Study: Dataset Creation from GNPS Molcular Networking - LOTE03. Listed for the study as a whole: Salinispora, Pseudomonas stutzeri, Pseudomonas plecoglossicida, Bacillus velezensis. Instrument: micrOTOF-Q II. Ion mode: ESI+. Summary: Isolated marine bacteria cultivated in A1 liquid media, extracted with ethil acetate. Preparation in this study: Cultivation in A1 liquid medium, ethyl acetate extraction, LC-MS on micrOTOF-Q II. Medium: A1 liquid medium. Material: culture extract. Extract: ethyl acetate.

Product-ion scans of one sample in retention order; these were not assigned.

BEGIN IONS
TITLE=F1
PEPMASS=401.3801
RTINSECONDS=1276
401.377 100
384.372 9
383.358 31
382.228 6
368.304 6
367.294 16
349.294 8
327.311 8
319.293 11
303.254 8
301.281 7
295.227 7
287.277 7
283.261 11
273.254 6
123.116 8
109.097 34
107.083 14
105.069 12
95.079 24
93.064 12
91.044 11
END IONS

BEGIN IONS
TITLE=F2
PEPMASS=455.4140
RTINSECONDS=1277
402.380 20
401.377 76
384.368 12
383.364 45
327.302 9
319.301 10
301.287 14
287.272 8
273.260 8
149.131 16
137.131 16
135.116 20
123.114 49
121.098 33
119.083 13
110.103 8
109.099 100
107.083 56
105.066 29
95.080 74
93.064 11
91.047 13
END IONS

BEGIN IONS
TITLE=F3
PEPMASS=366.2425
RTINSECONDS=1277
366.241 100
364.201 13
349.291 17
348.287 14
347.138 9
332.300 10
326.235 12
317.943 10
313.286 16
311.241 61
310.167 12
293.223 10
240.085 9
212.091 9
181.993 22
135.045 11
109.091 11
108.042 10
107.080 25
105.073 20
101.073 9
95.077 22
END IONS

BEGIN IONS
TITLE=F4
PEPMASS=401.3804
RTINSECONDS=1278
401.376 100
399.335 7
385.369 7
384.359 12
383.362 47
345.299 5
343.333 6
331.288 5
319.296 8
305.276 5
291.279 5
289.272 4
277.254 5
273.258 5
123.111 7
121.095 11
119.078 5
109.096 19
107.084 23
105.069 13
95.078 26
93.064 13
END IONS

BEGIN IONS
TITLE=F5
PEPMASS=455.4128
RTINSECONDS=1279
402.381 18
401.378 77
384.363 13
383.365 45
327.301 8
319.297 11
301.287 14
273.255 12
149.131 9
137.132 14
135.115 15
123.115 37
121.098 42
119.084 11
113.093 8
110.103 9
109.099 100
107.083 65
105.067 24
95.080 73
93.065 11
91.048 13
END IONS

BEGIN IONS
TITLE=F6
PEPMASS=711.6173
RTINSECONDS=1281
622.566 7
621.569 16
605.553 9
604.554 38
603.548 100
586.527 11
585.534 17
521.466 8
453.404 6
411.374 8
381.350 6
355.328 6
313.274 6
299.283 6
289.239 8
270.149 18
123.114 9
121.098 10
119.087 7
109.099 15
107.084 13
95.078 8
END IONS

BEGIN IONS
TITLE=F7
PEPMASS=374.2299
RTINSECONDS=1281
372.354 40
372.214 11
358.206 14
357.266 32
356.221 61
355.255 51
354.235 10
339.210 23
338.211 55
284.282 12
283.260 29
151.055 11
150.055 100
134.057 20
133.062 11
132.047 83
120.044 14
109.100 10
107.068 11
106.063 25
105.063 24
104.048 70
END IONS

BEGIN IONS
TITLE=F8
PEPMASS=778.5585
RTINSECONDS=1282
778.548 100
762.513 16
761.526 29
608.544 5
572.277 4
480.365 6
477.388 30
466.271 5
451.023 5
419.245 5
398.271 5
397.240 7
374.208 5
355.279 5
353.236 5
345.159 7
331.197 4
327.122 5
326.111 4
309.197 5
297.270 4
135.111 5
END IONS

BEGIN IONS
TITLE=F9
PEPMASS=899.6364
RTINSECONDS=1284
812.603 44
795.621 61
794.564 54
793.558 100
792.619 48
764.231 34
762.526 34
761.564 53
667.355 31
551.304 38
495.243 35
478.379 42
477.399 55
471.225 39
429.243 32
413.210 35
412.294 40
338.169 32
303.151 64
297.101 32
269.079 32
109.112 53
END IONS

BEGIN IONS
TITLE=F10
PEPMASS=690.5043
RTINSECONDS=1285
690.497 100
688.426 3
675.463 4
674.470 21
673.470 44
629.447 3
620.475 2
585.411 2
550.515 2
550.099 2
548.311 2
547.319 4
503.292 3
397.232 5
357.280 3
354.255 2
349.175 2
309.196 5
297.090 2
283.156 2
265.152 3
133.085 3
END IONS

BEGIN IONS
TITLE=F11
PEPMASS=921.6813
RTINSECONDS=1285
833.656 43
832.765 34
811.269 40
797.865 42
796.608 67
770.573 34
635.143 34
550.312 100
536.283 39
494.332 34
472.199 34
470.255 55
461.316 36
445.122 35
431.247 42
418.189 42
397.301 34
374.228 45
360.127 34
354.172 42
341.300 40
299.253 38
END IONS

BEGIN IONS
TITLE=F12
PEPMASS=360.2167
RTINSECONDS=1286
360.218 100
342.195 28
341.258 11
340.177 13
324.176 14
316.236 14
310.163 10
309.024 9
302.208 12
298.211 23
297.201 11
289.089 9
286.111 13
147.042 9
132.040 15
121.111 9
108.066 9
106.029 17
105.048 23
103.048 10
101.993 12
97.056 14
END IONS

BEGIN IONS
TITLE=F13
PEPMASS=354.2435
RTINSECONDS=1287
354.241 100
338.152 15
338.034 14
335.241 13
335.071 9
326.246 13
320.248 23
309.285 8
305.076 12
283.113 13
155.072 8
150.052 8
134.060 14
131.083 11
130.078 10
121.062 9
117.079 8
110.071 9
107.073 10
105.058 16
104.038 8
103.075 35
END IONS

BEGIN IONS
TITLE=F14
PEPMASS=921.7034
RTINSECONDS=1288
851.654 17
834.680 27
833.648 36
816.677 36
815.647 100
799.668 21
798.635 47
797.658 42
796.617 39
788.616 15
783.608 23
606.482 14
467.547 15
463.259 19
441.295 26
381.408 15
375.251 16
374.219 15
357.134 18
341.294 19
327.272 14
273.263 20
END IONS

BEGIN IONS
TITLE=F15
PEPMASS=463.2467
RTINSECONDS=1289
461.306 9
446.267 2
444.220 3
432.250 4
431.089 2
430.099 3
429.351 3
411.302 2
407.318 4
393.266 3
387.255 3
327.046 3
325.273 4
325.072 2
316.196 5
315.201 20
314.195 100
296.191 3
132.042 3
112.035 25
107.078 5
100.071 3
END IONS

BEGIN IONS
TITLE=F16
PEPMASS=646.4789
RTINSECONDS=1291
646.471 100
644.353 4
631.442 6
630.449 28
630.088 2
629.448 59
585.405 2
541.380 3
504.306 5
503.306 9
497.360 3
485.318 3
415.257 4
398.325 3
397.250 3
371.260 3
354.219 3
353.205 4
327.194 3
309.190 5
133.086 2
105.061 2
END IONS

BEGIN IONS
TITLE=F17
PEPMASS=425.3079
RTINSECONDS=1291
425.305 100
423.239 1
422.985 1
407.306 4
390.246 2
389.274 2
388.259 2
378.124 1
373.266 2
372.265 1
371.280 2
367.259 4
355.259 6
349.258 2
337.218 4
335.232 2
309.276 14
297.216 2
283.166 2
280.183 1
269.185 14
99.072 4
END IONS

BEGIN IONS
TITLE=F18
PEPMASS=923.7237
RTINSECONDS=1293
907.712 11
889.691 8
871.670 14
853.678 8
835.663 11
818.641 10
817.662 35
816.655 20
800.648 31
799.652 100
798.660 57
797.653 11
648.498 8
470.331 8
410.381 8
403.258 9
341.327 11
328.299 10
197.082 11
110.104 9
109.102 11
95.077 10
END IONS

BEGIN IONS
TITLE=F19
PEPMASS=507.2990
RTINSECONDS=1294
505.327 13
479.308 10
408.234 15
395.223 15
394.229 23
367.204 10
361.237 12
360.230 48
353.241 14
335.208 16
315.229 12
302.122 9
296.151 22
295.141 100
287.219 14
268.144 11
267.152 34
261.172 18
121.080 17
120.079 59
119.079 10
103.056 14
END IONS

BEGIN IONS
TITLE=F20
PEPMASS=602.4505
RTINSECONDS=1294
600.422 4
587.408 11
586.428 40
585.687 5
585.420 100
582.415 5
565.384 13
564.395 8
541.398 9
497.353 7
460.307 6
459.279 19
415.298 5
409.318 8
397.227 5
353.213 9
347.271 5
327.216 5
309.199 5
303.248 6
300.157 5
133.090 4
END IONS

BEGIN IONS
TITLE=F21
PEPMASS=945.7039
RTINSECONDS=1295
931.689 73
930.536 41
827.329 39
751.589 48
750.645 49
677.771 43
620.631 41
575.344 39
556.348 51
529.284 54
525.281 55
499.201 43
479.394 42
476.268 53
466.288 98
461.336 100
441.337 44
434.011 58
357.278 45
313.285 60
277.244 48
149.123 39
END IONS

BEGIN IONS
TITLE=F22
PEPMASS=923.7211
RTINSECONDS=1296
889.702 11
871.678 12
835.667 17
834.677 9
818.652 14
817.665 25
816.646 12
800.666 28
799.658 100
798.638 89
797.643 20
606.464 10
539.402 13
538.401 10
470.336 15
461.325 19
402.267 8
198.084 8
123.114 11
109.102 17
95.076 11
93.068 8
END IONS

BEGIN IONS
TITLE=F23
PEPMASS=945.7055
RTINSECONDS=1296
945.712 37
914.665 20
814.047 22
556.342 28
529.262 48
516.143 20
479.334 19
473.354 25
468.205 20
467.297 28
466.291 34
454.285 28
445.236 25
444.288 21
399.359 100
364.064 20
339.297 22
326.277 24
325.275 24
305.107 20
297.308 28
296.299 94
END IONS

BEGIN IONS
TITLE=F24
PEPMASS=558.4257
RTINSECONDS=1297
558.421 65
556.346 11
542.389 26
541.394 100
524.336 5
521.349 7
520.343 11
502.349 6
497.362 6
474.311 6
453.336 5
419.184 7
415.250 23
409.314 9
371.217 10
365.307 5
338.192 7
309.192 10
289.171 5
284.164 6
259.228 6
117.085 9
END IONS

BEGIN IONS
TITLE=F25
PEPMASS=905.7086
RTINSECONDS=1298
890.546 27
800.758 26
617.336 26
600.187 25
564.301 28
467.282 30
466.283 100
454.287 83
421.344 52
401.215 30
396.063 27
372.394 27
371.026 26
361.012 25
326.301 43
314.314 26
313.271 84
296.302 38
295.218 24
288.251 27
263.074 28
135.113 34
END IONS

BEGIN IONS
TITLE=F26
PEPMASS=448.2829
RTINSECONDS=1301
441.234 37
432.269 100
431.282 31
419.046 31
414.288 60
402.010 39
400.012 45
397.301 42
396.341 36
383.018 34
322.167 40
302.184 32
295.228 68
294.203 35
293.217 37
291.194 62
270.143 45
269.214 30
133.090 35
120.047 41
107.084 43
105.065 40
END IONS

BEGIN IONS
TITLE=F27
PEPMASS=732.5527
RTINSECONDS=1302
732.549 100
730.498 2
716.513 13
715.521 25
541.405 2
523.402 2
483.347 2
466.309 4
465.337 3
426.322 2
425.314 5
408.311 2
407.307 13
374.128 2
366.194 2
350.254 2
349.259 11
344.234 2
309.214 2
291.215 11
117.088 5
115.075 2
END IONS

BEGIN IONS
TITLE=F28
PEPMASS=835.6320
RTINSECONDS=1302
748.562 13
747.580 13
730.604 30
729.573 100
728.572 57
727.944 9
727.560 43
645.472 11
533.484 10
529.283 17
509.375 11
466.299 28
427.300 9
421.364 11
383.373 10
373.234 13
366.202 11
325.276 12
317.166 10
277.150 9
121.096 17
109.092 16
END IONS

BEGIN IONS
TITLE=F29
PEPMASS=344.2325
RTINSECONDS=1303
342.312 32
326.215 2
325.217 2
303.103 3
301.242 2
289.119 3
284.209 18
283.203 100
283.050 3
137.158 3
125.087 5
123.117 6
120.040 3
119.083 5
115.049 3
109.065 3
107.084 3
104.059 3
103.055 2
95.081 22
93.066 5
91.046 9
END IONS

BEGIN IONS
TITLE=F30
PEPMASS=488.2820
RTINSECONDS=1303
486.295 6
474.326 7
473.308 7
472.374 6
471.351 38
470.301 14
469.298 25
453.329 13
452.283 5
451.275 11
447.247 6
446.236 23
445.232 100
442.270 5
433.240 6
427.221 25
361.266 6
360.220 8
356.230 9
328.249 10
119.080 5
102.052 8
END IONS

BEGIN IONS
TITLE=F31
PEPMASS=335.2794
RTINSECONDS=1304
333.335 69
333.125 100
319.257 82
315.233 92
307.167 57
301.217 72
299.968 46
295.280 57
291.113 57
289.157 48
283.192 52
277.117 51
275.185 57
271.215 64
159.145 59
147.111 82
121.102 61
120.035 56
116.048 51
110.062 61
105.084 79
95.088 66
END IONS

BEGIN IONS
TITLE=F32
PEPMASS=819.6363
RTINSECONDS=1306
748.560 25
731.529 36
730.589 100
713.557 38
674.360 33
635.381 24
565.428 25
549.454 26
535.463 24
509.367 24
507.235 24
479.045 29
477.392 24
472.252 24
466.306 32
425.144 24
421.066 24
368.148 23
339.273 30
325.278 26
291.153 25
154.072 23
END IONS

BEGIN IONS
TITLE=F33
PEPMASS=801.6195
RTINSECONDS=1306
786.552 49
730.500 34
715.529 42
713.495 36
697.560 47
601.297 35
567.413 36
505.271 43
467.284 35
415.179 69
401.082 71
395.228 44
394.218 100
393.209 93
388.233 36
374.116 45
355.168 66
329.095 32
149.091 33
123.112 50
109.093 37
105.056 32
END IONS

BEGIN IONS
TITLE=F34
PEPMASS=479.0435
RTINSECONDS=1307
479.047 12
477.385 36
477.215 100
472.202 12
461.267 12
461.020 29
444.285 22
441.329 20
437.133 12
427.312 20
426.226 19
421.006 21
419.028 62
400.999 19
371.259 13
360.002 22
353.223 15
345.255 15
341.985 12
275.086 16
145.105 12
106.077 18
END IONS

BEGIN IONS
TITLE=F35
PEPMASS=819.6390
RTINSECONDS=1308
747.531 21
731.544 25
730.573 100
729.573 25
719.194 27
715.602 23
713.581 51
671.286 21
603.532 38
559.170 21
549.460 34
490.231 22
460.061 21
450.239 21
427.276 32
419.269 24
417.145 23
341.302 32
331.139 20
318.011 22
296.213 21
285.254 21
END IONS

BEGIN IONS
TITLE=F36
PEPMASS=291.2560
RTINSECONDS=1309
289.742 18
289.293 63
289.123 36
276.083 39
275.957 28
275.207 100
274.233 32
273.950 37
273.128 32
272.164 37
271.134 24
270.915 18
257.193 43
254.158 27
152.027 39
147.100 33
128.071 36
123.036 50
113.085 48
112.083 46
105.093 60
103.047 49
END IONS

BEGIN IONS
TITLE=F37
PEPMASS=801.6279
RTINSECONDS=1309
784.348 50
730.594 48
674.184 45
666.411 54
595.986 46
570.191 56
468.269 46
463.272 52
458.341 55
421.173 47
417.347 53
415.307 100
410.215 45
409.147 53
406.289 47
387.368 60
381.237 58
377.168 50
347.141 65
337.221 47
292.139 46
123.109 44
END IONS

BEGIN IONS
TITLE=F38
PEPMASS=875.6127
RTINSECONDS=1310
859.425 8
841.480 10
750.671 9
591.348 8
542.240 8
525.249 8
494.949 8
488.279 11
469.017 8
462.391 100
458.328 15
445.272 16
430.235 7
421.267 9
418.328 33
417.337 68
414.138 8
397.240 7
359.303 9
341.215 7
277.079 8
119.088 7
END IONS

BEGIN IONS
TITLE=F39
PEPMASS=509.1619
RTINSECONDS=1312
509.159 100
507.236 9
494.289 8
492.175 7
491.143 19
461.244 7
454.283 11
373.278 7
361.103 10
360.230 9
349.194 12
337.098 7
308.093 7
295.140 21
277.088 7
276.083 16
275.092 19
267.136 9
261.153 10
120.078 13
105.051 9
104.062 8
END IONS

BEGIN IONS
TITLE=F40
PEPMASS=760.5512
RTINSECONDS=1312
760.550 100
758.466 7
744.362 6
743.506 9
741.406 5
615.281 5
484.393 6
459.331 5
451.231 5
439.120 5
417.342 11
384.123 5
381.250 6
368.119 6
353.249 4
346.229 4
345.178 5
344.233 4
343.212 8
337.199 5
277.101 5
115.076 5
END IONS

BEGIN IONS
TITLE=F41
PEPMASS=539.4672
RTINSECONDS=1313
537.296 62
524.287 21
521.295 27
488.348 27
487.337 58
469.460 22
467.413 100
449.420 69
385.336 31
383.293 25
369.327 37
361.041 29
344.123 21
329.274 29
327.077 26
311.242 26
289.249 22
270.099 25
138.050 22
122.098 23
109.093 64
107.085 50
END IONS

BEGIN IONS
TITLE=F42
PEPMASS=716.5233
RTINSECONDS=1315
716.520 100
714.384 12
713.553 7
700.444 7
699.460 10
603.521 6
600.326 7
578.531 6
509.351 6
501.356 7
474.111 6
418.350 7
417.336 8
385.230 7
367.249 6
351.235 7
349.263 7
331.236 7
325.222 9
313.223 9
296.154 8
293.193 8
END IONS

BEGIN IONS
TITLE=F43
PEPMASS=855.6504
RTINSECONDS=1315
744.336 19
719.354 32
631.186 20
621.197 22
562.102 18
481.342 53
450.215 21
441.258 32
440.328 100
439.315 93
423.294 20
418.319 24
417.192 19
415.226 27
408.296 19
404.248 23
397.104 21
373.097 20
367.231 18
365.110 20
328.009 23
293.121 44
END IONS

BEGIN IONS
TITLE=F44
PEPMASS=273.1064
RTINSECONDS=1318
273.103 100
271.312 1
271.124 1
257.108 1
256.119 1
254.130 1
208.084 1
168.075 1
167.060 4
141.059 1
140.042 21
130.059 3
123.996 1
115.121 1
115.058 1
114.035 2
113.036 3
109.101 1
105.051 3
103.052 2
95.081 2
91.041 1
END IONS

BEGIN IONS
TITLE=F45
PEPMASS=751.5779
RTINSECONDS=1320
663.525 11
662.524 50
661.519 100
660.507 8
659.499 11
580.434 7
579.430 9
537.401 7
470.338 6
469.329 10
415.275 7
401.274 10
305.173 9
273.257 12
197.089 25
151.079 6
149.137 7
123.116 14
121.101 10
109.097 28
107.082 14
95.081 12
END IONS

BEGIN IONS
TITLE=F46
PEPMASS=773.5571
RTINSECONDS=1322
773.556 100
769.396 1
759.519 3
756.509 3
755.535 2
741.506 2
603.541 2
577.467 3
560.459 2
559.457 1
521.418 2
490.530 1
463.186 1
459.329 1
450.360 2
403.248 1
402.292 1
401.293 2
382.130 2
363.287 1
343.166 1
126.052 2
END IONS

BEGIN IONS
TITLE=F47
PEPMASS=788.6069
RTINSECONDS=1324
734.585 18
717.560 24
716.594 10
699.554 13
698.549 18
682.555 45
681.543 76
680.544 100
603.527 18
544.397 12
460.337 11
452.390 9
420.275 14
417.254 15
388.281 11
372.244 12
354.202 13
352.219 9
340.212 18
310.111 10
98.043 9
91.043 13
END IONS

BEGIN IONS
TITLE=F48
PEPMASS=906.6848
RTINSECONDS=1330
475.377 6
457.295 3
456.295 22
455.295 84
454.294 100
437.299 3
436.281 6
315.269 4
314.278 23
313.271 33
282.268 3
END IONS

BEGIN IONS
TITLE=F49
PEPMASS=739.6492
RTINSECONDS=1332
632.578 6
631.578 13
615.582 9
614.575 52
613.572 100
531.493 6
463.430 6
421.381 6
409.378 4
395.365 5
353.322 7
341.321 6
327.308 6
285.263 5
123.116 8
121.099 11
119.084 4
110.101 4
109.099 25
107.084 11
105.069 5
95.081 12
END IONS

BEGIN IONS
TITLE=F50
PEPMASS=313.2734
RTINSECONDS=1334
309.112 65
299.261 54
299.177 52
296.341 52
293.198 60
288.123 65
285.116 59
282.142 100
279.249 63
278.219 54
258.110 41
252.173 56
198.046 44
146.126 60
130.041 87
121.123 63
108.043 57
105.029 79
100.104 98
97.034 79
95.076 71
94.057 62
END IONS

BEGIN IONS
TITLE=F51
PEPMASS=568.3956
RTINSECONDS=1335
566.284 27
565.333 17
553.352 24
552.513 18
520.314 20
503.315 28
459.295 29
432.271 29
415.254 26
414.275 64
404.253 31
397.370 18
371.243 36
356.266 28
355.258 100
350.226 27
327.214 18
313.270 27
283.210 25
273.217 29
120.043 29
119.082 22
END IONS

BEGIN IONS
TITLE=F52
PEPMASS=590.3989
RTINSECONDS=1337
588.375 75
588.073 44
587.290 46
573.381 61
572.340 40
571.293 56
554.284 64
553.286 46
460.315 42
457.216 44
415.239 72
408.245 43
396.242 45
395.310 68
395.206 50
371.246 71
355.260 100
343.206 44
339.220 42
334.187 41
317.279 56
283.143 39
END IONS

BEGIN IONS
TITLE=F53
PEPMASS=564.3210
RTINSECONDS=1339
562.308 22
561.389 34
466.256 25
465.247 73
457.249 44
451.226 44
448.222 37
445.243 40
437.251 18
430.235 19
429.255 64
417.250 21
415.271 20
360.235 62
358.178 79
353.177 20
352.172 37
335.146 59
330.178 54
304.165 100
261.167 23
120.077 33
END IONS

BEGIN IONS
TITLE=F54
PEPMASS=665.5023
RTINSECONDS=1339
663.400 100
594.454 40
593.450 55
591.436 19
577.472 24
532.297 15
523.467 11
503.303 12
501.309 18
497.365 13
469.339 13
443.304 17
441.296 17
416.265 12
401.265 20
323.208 14
323.120 13
305.174 14
197.075 14
123.079 13
110.115 12
109.098 19
END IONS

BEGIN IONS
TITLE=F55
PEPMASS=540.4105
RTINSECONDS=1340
538.267 51
525.329 23
523.360 100
522.337 24
520.281 24
509.295 39
508.302 91
505.297 30
487.328 37
427.274 30
425.317 63
405.288 37
404.286 27
401.324 53
397.162 23
358.293 26
357.306 35
355.256 25
275.073 37
273.245 24
132.039 44
97.054 29
END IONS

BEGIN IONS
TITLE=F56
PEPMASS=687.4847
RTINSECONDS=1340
687.485 100
685.466 18
658.319 5
644.307 6
549.523 6
548.288 7
489.297 8
426.380 6
415.249 7
369.052 5
354.304 8
353.285 7
332.280 13
331.279 47
317.233 7
314.288 9
313.275 28
299.257 10
290.118 6
273.132 5
264.192 6
111.024 5
END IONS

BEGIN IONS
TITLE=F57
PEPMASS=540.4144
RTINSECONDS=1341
538.309 28
525.364 19
524.393 23
523.378 40
509.312 23
508.303 33
487.388 15
484.374 11
481.280 11
425.294 15
401.336 13
386.253 13
367.263 12
355.249 19
331.231 19
309.210 11
278.087 16
132.044 100
117.083 23
115.078 14
105.073 21
99.076 22
END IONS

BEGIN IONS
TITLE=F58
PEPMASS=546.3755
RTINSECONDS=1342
544.321 99
528.318 39
520.316 49
513.359 43
511.235 40
503.324 49
459.263 39
432.292 50
427.215 38
415.249 100
371.233 76
353.208 46
344.228 61
327.220 65
322.221 41
312.109 39
309.209 55
283.171 94
147.069 44
121.076 39
108.046 40
107.065 48
END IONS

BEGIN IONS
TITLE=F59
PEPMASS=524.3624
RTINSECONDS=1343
522.337 100
521.316 26
508.330 25
507.305 34
506.310 46
504.302 27
503.316 22
490.182 22
488.277 37
473.355 30
470.302 26
461.288 22
459.250 24
392.166 31
371.231 34
353.253 30
327.210 58
326.273 60
325.267 81
305.182 25
133.082 30
95.082 28
END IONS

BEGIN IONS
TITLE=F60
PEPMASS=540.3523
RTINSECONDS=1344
538.331 2
523.379 4
508.330 2
157.129 3
151.056 3
150.056 26
133.051 5
132.043 100
117.087 4
105.029 3
104.043 4
99.071 3
END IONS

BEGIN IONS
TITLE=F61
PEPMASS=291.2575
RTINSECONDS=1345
289.222 80
289.070 10
277.172 45
276.093 48
275.270 28
275.000 38
273.165 42
257.166 54
256.128 58
244.033 48
186.813 21
140.879 18
119.091 65
107.096 70
106.065 100
105.064 55
104.059 11
95.090 38
89.059 46
END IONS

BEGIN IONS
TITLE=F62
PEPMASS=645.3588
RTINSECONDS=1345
645.354 100
631.364 4
629.338 5
627.339 9
626.352 4
625.364 4
624.348 5
608.356 3
607.334 9
606.350 9
600.464 4
588.352 3
563.370 4
509.323 7
508.286 8
340.249 4
339.256 4
327.124 4
312.149 4
298.254 3
293.213 5
290.175 4
END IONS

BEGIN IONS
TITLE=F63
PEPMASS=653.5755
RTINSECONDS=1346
564.525 6
563.514 13
547.520 8
546.503 60
545.510 100
464.434 7
463.435 15
421.384 7
395.362 8
381.354 7
353.338 8
341.314 9
339.300 6
327.302 7
313.288 7
285.256 11
123.116 9
121.100 8
109.100 23
107.085 22
105.065 12
95.079 23
END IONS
